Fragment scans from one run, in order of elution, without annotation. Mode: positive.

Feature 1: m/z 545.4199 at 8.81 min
    190.9056:14
    201.1540:13
    206.1430:24
    271.2100:18
    291.2256:10
    342.7705:18
    367.8016:11
    376.2633:14
    377.1437:12
    400.2476:9
    416.2749:13
    492.4713:10
    499.4411:10
    528.4785:12
    543.0281:23
    543.4061:11
    543.8879:7
    545.4171:100

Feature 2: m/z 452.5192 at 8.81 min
    113.0762:8
    175.0079:4
    209.1929:5
    215.0287:6
    226.1042:4
    226.2141:11
    228.1271:10
    244.2250:7
    245.2216:6
    255.8713:5
    268.2968:6
    270.3140:14
    286.9583:5
    307.8774:6
    326.3214:5
    387.9525:4
    450.9981:6
    452.5152:100

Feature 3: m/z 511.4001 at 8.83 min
    110.1017:7
    125.0857:12
    190.8997:8
    202.8757:8
    218.8042:8
    228.1045:11
    231.0683:11
    233.1708:12
    274.7806:14
    278.9192:16
    305.8349:9
    378.9980:10
    387.2292:13
    421.7042:10
    473.3138:12
    492.0720:8
    509.4691:12
    511.3960:100

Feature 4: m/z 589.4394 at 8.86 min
    99.0769:9
    101.0941:27
    115.0779:12
    115.1119:56
    117.0921:73
    118.0901:11
    166.1264:12
    173.1524:100
    174.1543:19
    175.1337:57
    233.1754:33
    234.1780:11
    291.2255:10
    349.2469:12
    504.4421:8
    573.4797:8
    587.4691:14
    587.5451:17

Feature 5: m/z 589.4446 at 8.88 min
    101.0961:29
    115.0742:11
    115.1107:31
    116.1125:10
    117.0907:100
    118.0996:7
    157.1228:9
    173.1543:64
    174.1582:10
    175.1341:48
    231.2001:6
    233.1754:61
    291.2236:17
    349.2549:16
    407.2970:11
    408.3013:7
    466.3645:7
    587.5475:16

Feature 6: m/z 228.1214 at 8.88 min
    98.0605:16
    112.0739:11
    140.9415:13
    146.9563:6
    182.9608:46
    211.1266:7
    228.1248:100

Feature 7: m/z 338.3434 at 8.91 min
    81.0657:100
    128.1090:89
    140.1178:42
    161.0663:75
    165.1698:75
    297.3391:41
    303.1482:48
    303.3116:59
    308.9036:56
    336.1700:47

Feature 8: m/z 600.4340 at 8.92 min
    81.0316:34
    101.0979:16
    115.1119:83
    117.0919:37
    124.0842:12
    173.1537:100
    174.1551:10
    175.1323:29
    185.1318:19
    214.1573:38
    231.1962:29
    233.1756:30
    243.1737:32
    272.1979:37
    289.2391:23
    347.2844:19
    371.2411:15
    543.3817:9

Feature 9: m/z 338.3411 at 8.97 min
    93.0700:73
    111.0829:65
    135.1149:80
    170.0581:49
    198.1832:100
    199.1233:74
    240.1506:74
    309.9023:25

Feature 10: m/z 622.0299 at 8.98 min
    83.0555:7
    117.0900:13
    119.0835:6
    156.1403:6
    165.0991:7
    208.9140:7
    250.9025:6
    277.1899:9
    292.9125:9
    393.9755:7
    405.7834:7
    459.0043:8
    479.3641:8
    584.7436:6
    606.5782:7
    618.4339:6
    618.9229:8
    622.0289:100

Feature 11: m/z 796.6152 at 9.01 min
    115.1149:3
    117.0911:10
    137.1010:3
    157.1261:4
    173.1525:12
    175.1340:9
    227.2005:100
    228.2019:12
    233.1753:7
    234.1788:4
    291.2108:4
    291.2407:3
    407.3028:4
    793.5636:3
    796.6130:47

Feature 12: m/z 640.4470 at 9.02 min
    101.0949:3
    115.1159:2
    117.0854:3
    173.1581:3
    183.1799:2
    200.9063:2
    214.1510:3
    241.0461:2
    243.1834:2
    326.1425:2
    341.2064:3
    479.3821:2
    523.3879:2
    570.3342:3
    637.9666:2
    638.5022:13
    638.5984:2
    640.4438:100

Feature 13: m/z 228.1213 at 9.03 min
    117.9544:10
    138.9867:8
    163.9865:9
    182.9631:9
    211.2563:2
    228.1243:100

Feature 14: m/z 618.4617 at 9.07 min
    101.0945:11
    103.0767:7
    115.0764:12
    115.1127:61
    117.0904:100
    118.0947:18
    166.1338:9
    173.1537:85
    174.1580:15
    175.1369:51
    176.1392:9
    231.1951:28
    233.1777:36
    289.2378:12
    291.2218:17
    349.2633:14
    350.2603:8
    407.3084:8

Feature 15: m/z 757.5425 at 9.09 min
    116.0792:1
    157.1226:2
    175.1328:2
    184.0744:10
    197.2198:1
    400.3042:1
    406.3324:1
    445.2751:1
    487.3263:1
    557.3614:2
    633.3540:1
    639.4470:2
    642.5004:2
    651.0175:1
    682.7656:1
    721.3936:1
    755.5920:2
    757.5429:100

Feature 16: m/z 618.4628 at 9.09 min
    115.0737:22
    115.1106:48
    117.0917:100
    118.0961:7
    119.0963:7
    159.1366:9
    173.1543:91
    174.1560:14
    175.1330:79
    231.1993:9
    233.1727:32
    291.2096:15
    349.2846:7
    367.2850:8
    451.1973:8
    466.3427:8
    523.3832:12
    615.4456:8

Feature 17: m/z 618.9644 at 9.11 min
    98.9871:14
    101.0978:27
    115.0751:23
    115.1130:45
    117.0900:91
    157.1304:14
    173.1531:100
    174.1471:23
    175.1355:46
    231.2068:17
    232.1847:15
    233.1821:16
    291.2160:69
    292.2229:15
    341.2661:13
    349.2564:15
    465.3446:23
    523.3792:14

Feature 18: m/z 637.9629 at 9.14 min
    81.0321:24
    115.1120:43
    117.0891:28
    173.1565:82
    206.0323:16
    215.1562:17
    231.2015:16
    233.2075:18
    262.0867:25
    298.7375:24
    300.7321:21
    329.2124:24
    343.1789:18
    359.2649:20
    491.2528:18
    620.4055:19
    635.5315:24
    637.9681:100

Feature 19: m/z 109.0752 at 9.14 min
    108.0836:27
    109.0759:100

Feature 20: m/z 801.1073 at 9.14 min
    115.1112:37
    117.0914:28
    173.1541:100
    174.1548:8
    175.1342:18
    214.1553:19
    231.1957:44
    233.1760:27
    243.1760:14
    272.1965:14
    289.2437:8
    299.2455:8
    330.7367:7
    371.2410:7
    429.2825:8
    445.3117:8
    503.3580:8
    799.5316:7

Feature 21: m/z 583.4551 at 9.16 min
    88.0577:3
    115.0741:2
    139.1494:4
    175.1118:3
    198.8690:3
    228.0938:3
    240.9156:2
    278.0660:2
    282.2779:5
    288.9576:2
    299.3065:7
    504.3792:4
    537.5367:5
    538.5440:5
    538.5822:3
    564.4474:3
    580.6905:3
    583.4539:100

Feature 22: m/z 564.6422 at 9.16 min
    131.0857:12
    199.1692:10
    227.2104:9
    228.1174:28
    245.0950:9
    252.1137:14
    281.2979:9
    282.2786:28
    283.2782:15
    309.3382:15
    310.3119:31
    325.9584:9
    330.8488:9
    361.9873:9
    395.1523:15
    400.0136:8
    501.1841:8
    564.6463:100

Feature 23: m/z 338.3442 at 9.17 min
    142.9966:93
    156.1379:69
    157.1329:53
    167.1404:81
    171.0985:80
    191.1779:62
    206.1330:83
    234.2372:78
    251.2424:41
    265.0768:65
    268.2594:100
    296.1847:83
    299.9355:45
    308.9006:59
    321.1942:18
    321.3242:83
    322.7754:20
    325.2653:38

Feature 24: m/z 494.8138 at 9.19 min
    106.9648:56
    117.0892:66
    228.1229:56
    267.0974:56
    274.7949:78
    283.8176:45
    288.0974:59
    289.7539:45
    291.8146:55
    318.7953:100
    319.7929:46
    325.8143:55
    381.8182:45
    407.8110:47
    472.7984:46
    475.4059:66
    485.3369:46
    489.8211:89

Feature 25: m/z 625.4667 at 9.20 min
    140.8902:3
    190.9010:2
    264.0985:2
    281.0468:2
    281.2240:2
    308.2951:2
    371.2226:2
    393.9773:2
    399.2627:2
    477.9900:3
    535.7269:2
    539.9957:2
    622.0296:5
    622.2482:5
    623.0303:3
    623.4552:2
    623.4885:3
    625.4650:100

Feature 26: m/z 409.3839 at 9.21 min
    107.0881:23
    159.1166:17
    162.1425:10
    189.1648:8
    203.1774:16
    218.1061:9
    219.2110:9
    223.1215:11
    231.2081:11
    251.9981:9
    259.2426:10
    300.2608:8
    317.3120:8
    325.2903:12
    327.3039:17
    350.9310:9
    366.3427:8
    409.3852:100

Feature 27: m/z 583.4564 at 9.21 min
    190.9051:13
    328.3477:10
    342.0161:16
    381.4016:8
    410.9190:10
    422.9818:8
    441.0786:12
    453.7929:13
    501.9672:11
    505.4147:13
    505.7365:22
    519.4081:13
    527.4095:9
    537.5308:16
    538.5287:14
    540.1946:13
    581.4048:13
    583.4597:100

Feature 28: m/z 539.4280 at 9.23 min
    109.1052:1
    193.9729:1
    201.1764:1
    245.7959:1
    256.2553:1
    274.8040:1
    282.2791:16
    283.2889:1
    299.3023:1
    300.3116:2
    311.1172:1
    380.7856:1
    381.3257:1
    412.2020:1
    472.7895:1
    490.7988:1
    537.5342:9
    539.4251:100

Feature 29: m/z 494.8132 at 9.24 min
    183.0142:58
    217.8065:59
    230.8093:72
    268.2784:84
    298.3558:61
    308.7651:72
    308.8205:61
    318.7969:77
    324.9276:63
    363.7959:100
    381.8062:64
    424.8140:56
    437.1770:54
    453.7917:54
    455.3383:54
    471.8028:82
    475.3789:79
    489.8025:78

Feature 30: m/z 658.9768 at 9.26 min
    99.0812:18
    101.0963:33
    115.1116:100
    116.1152:16
    117.0859:15
    173.1524:93
    175.1310:23
    214.1544:42
    231.1933:56
    233.1754:19
    243.1755:13
    289.2339:15
    347.2768:17
    445.3129:18
    485.3305:14
    487.3033:15
    488.3282:13
    503.3663:15

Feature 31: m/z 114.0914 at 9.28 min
    79.0565:15
    114.0908:100

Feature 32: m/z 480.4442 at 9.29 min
    98.9815:35
    190.8976:22
    198.1925:19
    210.1540:24
    226.2136:100
    227.2195:71
    228.1213:34
    244.2262:26
    254.2588:13
    256.1174:16
    279.0537:15
    329.3008:19
    376.3035:14
    388.0505:14
    401.2125:19
    456.8241:17
    476.4032:15
    480.4451:48

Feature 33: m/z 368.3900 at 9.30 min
    112.1222:5
    155.8154:2
    190.9007:7
    199.0070:7
    207.0227:7
    228.1110:8
    229.1314:7
    250.9203:6
    256.2618:7
    281.0520:3
    285.0052:8
    288.0729:7
    312.3156:6
    313.3372:9
    355.0732:6
    366.4104:12
    368.3917:100

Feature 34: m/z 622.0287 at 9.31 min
    124.0836:10
    227.2012:7
    228.1203:7
    236.2353:9
    267.9387:8
    287.9537:7
    308.2661:7
    372.9445:8
    373.9697:9
    455.9833:7
    466.4066:8
    477.9849:8
    523.9377:8
    540.0013:10
    574.7010:10
    619.5244:8
    620.5161:12
    622.0273:100

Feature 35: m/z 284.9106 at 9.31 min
    97.0655:41
    149.1328:58
    177.1101:36
    192.8695:32
    197.8726:48
    215.8911:66
    217.8853:61
    219.9137:42
    228.1031:69
    228.1219:86
    229.1196:38
    238.8788:38
    243.8593:56
    243.8894:100
    251.9105:53
    261.8915:75
    263.9155:43
    283.1891:39

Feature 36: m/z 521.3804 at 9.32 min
    137.1301:7
    139.1465:6
    279.2351:5
    292.8033:5
    299.0569:5
    327.2664:6
    355.2866:10
    359.8098:7
    377.2691:10
    405.3492:6
    435.3516:7
    444.7892:5
    446.9259:5
    461.1681:5
    518.4778:10
    519.4999:6
    519.5638:6
    521.3824:100

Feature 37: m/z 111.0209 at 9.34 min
    88.0043:100
    111.0216:74

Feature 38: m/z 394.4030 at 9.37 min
    117.9585:2
    131.0689:3
    169.0463:4
    186.1689:5
    200.2007:3
    212.2017:4
    215.0591:4
    225.1115:4
    228.1078:2
    228.1395:4
    313.0420:1
    337.0311:3
    347.8447:3
    355.1952:2
    355.8308:3
    370.1961:3
    375.2567:3
    394.4051:100

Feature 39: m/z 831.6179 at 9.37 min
    115.1128:24
    116.1206:11
    117.0913:15
    173.1572:35
    174.1545:13
    175.1267:12
    175.1474:12
    228.1231:12
    231.2059:22
    269.7182:17
    272.2057:14
    289.2157:12
    313.1964:14
    313.6970:11
    371.2408:23
    627.8635:13
    776.5715:12
    831.6134:100

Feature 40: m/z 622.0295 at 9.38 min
    144.0693:16
    218.9695:14
    221.1933:11
    229.9182:11
    245.9318:10
    248.9246:11
    263.0430:11
    269.9359:14
    374.9989:11
    411.2865:11
    415.9698:13
    457.1789:10
    507.3913:12
    539.9970:31
    558.0232:17
    575.0049:10
    619.5135:15
    622.0220:100

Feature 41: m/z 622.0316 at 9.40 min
    87.0540:18
    97.0976:15
    178.9087:16
    220.2144:17
    229.9246:27
    250.9903:18
    254.9236:11
    309.9599:16
    395.9573:14
    467.9995:15
    477.9950:14
    507.4156:21
    540.0200:14
    558.5341:17
    559.5098:13
    603.5847:14
    619.4604:11
    622.0263:100

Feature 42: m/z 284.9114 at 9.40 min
    98.9596:29
    202.8595:11
    204.0652:10
    204.0931:5
    209.0307:39
    215.9006:51
    216.8858:30
    217.8802:20
    228.1206:100
    233.8967:19
    243.8844:37
    243.8969:48
    244.8875:29
    256.9033:23
    283.2898:22
    284.9073:6

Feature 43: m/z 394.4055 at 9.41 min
    125.0774:9
    130.1622:5
    156.1388:5
    175.0141:6
    176.9530:5
    184.1661:4
    184.9620:7
    212.2028:5
    223.8814:3
    228.1237:28
    228.1605:4
    249.2953:6
    260.9082:3
    265.2147:4
    275.2381:5
    296.2859:3
    313.0981:7
    394.4043:100

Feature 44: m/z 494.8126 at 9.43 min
    185.1196:34
    223.1122:40
    226.2142:71
    274.8057:100
    291.7976:47
    309.8065:39
    318.7887:100
    319.7906:40
    335.8060:60
    375.7866:44
    397.8041:43
    453.7894:37
    469.8015:38
    471.7915:64
    477.2973:38
    477.4196:75
    479.3833:36
    489.8137:78

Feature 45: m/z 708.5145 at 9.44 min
    327.0770:21
    328.0871:11
    383.1415:47
    439.2014:55
    440.2004:13
    495.2637:90
    496.2716:37
    551.3375:42
    552.3318:12
    553.3262:9
    607.3922:78
    608.3981:11
    663.4553:56
    664.4615:38
    665.4573:11
    670.4647:10
    705.4831:9
    708.5085:100

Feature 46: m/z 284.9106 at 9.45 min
    149.0842:7
    193.1556:11
    198.0643:10
    204.8725:32
    215.8907:34
    216.8871:22
    220.8685:5
    228.1168:19
    233.8985:17
    235.8953:13
    236.8788:19
    241.1424:24
    243.8878:40
    245.8650:24
    261.8969:100
    263.8939:8
    279.9097:17

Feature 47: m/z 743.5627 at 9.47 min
    101.0947:6
    190.0167:6
    221.0881:5
    253.2042:5
    309.2968:4
    440.2072:5
    495.2675:9
    551.3236:5
    567.3700:5
    607.3831:6
    663.4650:11
    664.4019:5
    664.4542:7
    671.4613:5
    685.4379:17
    687.4529:5
    740.5906:7
    743.5632:100

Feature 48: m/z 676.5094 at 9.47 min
    101.0963:14
    115.0778:19
    115.1119:45
    117.0911:100
    173.1544:61
    175.1322:33
    227.1955:11
    231.1562:10
    231.1950:9
    233.1756:32
    281.2643:9
    291.2161:29
    465.3451:10
    495.2700:7
    507.4112:15
    582.0391:8
    607.3823:11
    663.4484:16

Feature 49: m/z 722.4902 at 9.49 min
    327.0816:16
    328.0840:12
    383.1404:29
    384.1444:12
    439.2056:28
    440.1998:9
    495.2598:31
    496.2624:30
    497.2733:8
    551.3287:25
    552.3493:6
    607.3907:29
    608.4053:12
    609.3892:5
    663.4541:100
    664.4510:35
    665.4705:8
    685.4417:23

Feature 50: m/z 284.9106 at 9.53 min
    121.9635:17
    203.8673:16
    215.8921:30
    220.8549:18
    224.1984:18
    228.1220:100
    230.8684:17
    238.0882:21
    239.1273:19
    240.8690:19
    243.8886:94
    244.8877:24
    251.9034:21
    261.8968:55
    266.1006:18
    267.2002:22
    281.9006:16
    283.2023:31

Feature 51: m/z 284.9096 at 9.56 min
    115.9670:39
    119.0018:18
    175.8610:16
    202.8822:19
    217.8830:17
    221.8783:16
    226.1056:27
    228.1220:80
    230.8564:33
    233.9009:26
    235.8960:21
    242.2484:33
    243.0319:20
    243.8816:69
    244.8764:22
    259.8990:20
    261.8953:100
    283.2461:31

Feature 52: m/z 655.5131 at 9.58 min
    92.0655:2
    184.1049:1
    196.0400:2
    197.0754:2
    207.0384:2
    227.2011:2
    228.1024:2
    284.1723:2
    314.1111:2
    571.5172:1
    609.5952:2
    610.6047:2
    611.3217:1
    636.6337:1
    647.3942:1
    653.1586:2
    653.5554:3
    655.5157:100

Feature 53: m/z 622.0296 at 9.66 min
    172.1026:22
    227.2234:15
    251.8649:21
    268.9919:14
    349.1985:13
    351.1622:18
    353.9665:15
    393.9767:13
    413.3213:19
    455.3305:12
    510.9001:13
    523.3746:15
    539.9979:19
    618.5372:17
    619.4293:20
    619.4860:14
    619.9752:14
    622.0240:100

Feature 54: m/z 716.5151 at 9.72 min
    101.0966:19
    115.1121:45
    116.1153:11
    117.0921:14
    173.1528:100
    174.1570:9
    175.1313:14
    185.1295:9
    214.1646:8
    231.1955:31
    233.1751:9
    272.1988:22
    301.2197:15
    387.2683:18
    543.3825:18
    601.4269:8
    604.4223:11
    619.4352:10

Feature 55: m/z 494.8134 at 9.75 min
    190.8685:32
    215.7923:34
    228.1209:43
    265.1923:42
    287.0815:36
    289.7868:39
    290.7991:37
    318.7921:100
    336.8078:37
    363.9859:34
    379.7874:43
    406.7875:59
    408.7823:43
    471.7912:36
    477.4624:36
    478.4680:40
    489.8018:59
    491.8065:52

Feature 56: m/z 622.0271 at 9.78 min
    172.9873:10
    173.1329:11
    213.1090:9
    227.0360:13
    250.9101:12
    269.2452:10
    291.1522:12
    299.9039:10
    304.2639:12
    337.2318:9
    360.1287:14
    365.1321:9
    378.9296:12
    477.9922:13
    558.0718:14
    619.0710:9
    619.3300:10
    622.0255:100

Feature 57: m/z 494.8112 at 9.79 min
    175.0655:36
    183.2199:30
    211.1579:31
    226.2171:33
    271.3134:33
    281.7940:35
    318.7969:64
    318.9921:32
    319.7945:66
    320.7870:40
    339.0584:35
    379.7739:45
    415.2074:33
    453.7921:54
    469.8252:38
    471.7928:100
    475.3978:49
    489.8159:94

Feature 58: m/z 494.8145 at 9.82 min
    201.1084:36
    213.7904:35
    219.8694:47
    273.7898:39
    309.8142:42
    318.7865:56
    318.9111:40
    319.7974:100
    327.1530:33
    336.8085:52
    363.7812:52
    447.7868:41
    452.7892:36
    453.7970:59
    453.9291:40
    489.8089:78
    493.2293:64
    494.8215:36

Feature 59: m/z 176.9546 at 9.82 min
    118.0835:29
    135.9248:100
    153.9429:31
    176.9560:10

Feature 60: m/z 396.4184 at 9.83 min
    161.0543:3
    190.9005:4
    208.8913:3
    228.0971:4
    228.1210:13
    272.1020:4
    281.0981:2
    313.1694:2
    314.8599:3
    314.9967:3
    337.2173:4
    340.3616:6
    355.2510:4
    357.2746:4
    379.2923:5
    394.3086:2
    394.3456:4
    396.4207:100

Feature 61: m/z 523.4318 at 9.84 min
    141.1638:21
    164.0458:14
    228.0283:10
    228.1206:18
    240.8496:14
    251.0039:20
    272.0923:7
    320.0232:12
    337.1276:14
    343.9732:9
    356.9868:13
    421.0435:14
    480.9745:8
    481.8184:9
    489.0710:11
    521.3749:16
    521.4659:17
    523.4382:100

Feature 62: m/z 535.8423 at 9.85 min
    98.9850:23
    104.1090:23
    226.2208:26
    260.8799:29
    278.0387:20
    282.2780:43
    288.7973:20
    310.1034:19
    318.7947:73
    363.7949:100
    408.7881:54
    453.7831:82
    470.9940:20
    471.7981:85
    471.8430:44
    487.8275:20
    489.8059:43
    489.8553:33

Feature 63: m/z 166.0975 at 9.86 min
    85.0378:10
    120.0825:8
    124.0836:9
    125.0893:18
    149.0677:8
    166.1003:100

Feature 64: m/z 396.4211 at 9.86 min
    103.0146:9
    208.0877:2
    210.9921:8
    228.0798:9
    228.1100:9
    249.0157:8
    254.1046:4
    284.2952:10
    313.1719:11
    337.2011:11
    337.2233:9
    340.3480:7
    340.3749:9
    341.2484:10
    372.9545:2
    379.3064:8
    380.7348:11
    396.4197:100

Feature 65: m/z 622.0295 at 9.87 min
    123.1164:12
    191.9556:11
    200.8031:10
    202.1063:11
    227.9225:16
    228.1168:11
    279.9349:14
    376.9348:11
    410.7790:14
    443.0826:16
    445.3300:10
    455.3239:14
    540.0222:13
    560.0205:10
    580.6962:10
    599.9903:10
    619.4855:14
    622.0272:100

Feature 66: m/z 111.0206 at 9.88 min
    88.0033:100
    111.0197:84

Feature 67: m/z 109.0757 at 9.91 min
    108.0526:30
    109.0774:100

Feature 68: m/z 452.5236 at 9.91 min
    107.9728:9
    184.8580:5
    185.0930:2
    196.8631:5
    218.9164:7
    228.1251:6
    228.2600:4
    229.1280:9
    242.8542:8
    254.8145:6
    256.2880:7
    271.3174:11
    300.8131:2
    302.8062:5
    391.7466:5
    401.8091:2
    403.8510:1
    452.5183:100

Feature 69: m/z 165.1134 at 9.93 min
    82.9430:14
    107.0496:12
    107.0597:9
    124.0850:28
    138.0895:13
    148.0912:20
    165.1100:100

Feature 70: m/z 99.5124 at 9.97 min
    74.9374:27
    76.9223:16
    76.9307:20
    79.0012:34
    83.9991:54
    87.0049:35
    88.0047:100
    88.0638:19
    89.0013:49
    91.0080:35
    94.9413:23
    97.0118:98
    98.0052:68

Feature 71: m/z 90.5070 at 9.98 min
    77.9968:16
    78.9988:19
    83.9958:20
    87.0048:26
    88.0044:100
    89.0028:17

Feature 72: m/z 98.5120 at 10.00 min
    77.9981:20
    82.9954:16
    83.9955:22
    87.0048:100
    88.0050:20
    89.9381:10
    90.0032:10
    96.0096:23
    97.0090:54

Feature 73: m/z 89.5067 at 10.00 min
    74.9384:7
    77.9978:27
    82.9983:7
    86.0062:7
    87.0035:100
    88.0037:14

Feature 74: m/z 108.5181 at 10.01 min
    77.0015:36
    78.0009:28
    82.9945:56
    86.0231:21
    87.0019:43
    89.0017:35
    90.8785:9
    90.9004:17
    90.9471:24
    96.0079:58
    97.9505:30
    98.0140:100
    98.9423:21
    99.9483:54
    103.9552:23

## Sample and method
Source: Homo sapiens
Acquired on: maXis
Preparation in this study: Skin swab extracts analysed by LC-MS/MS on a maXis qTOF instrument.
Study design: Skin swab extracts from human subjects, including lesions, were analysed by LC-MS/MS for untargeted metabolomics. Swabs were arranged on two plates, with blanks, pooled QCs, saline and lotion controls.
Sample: material: skin swab extract
Study: skin swabs
Tags: skin swabs, lesions
Accession: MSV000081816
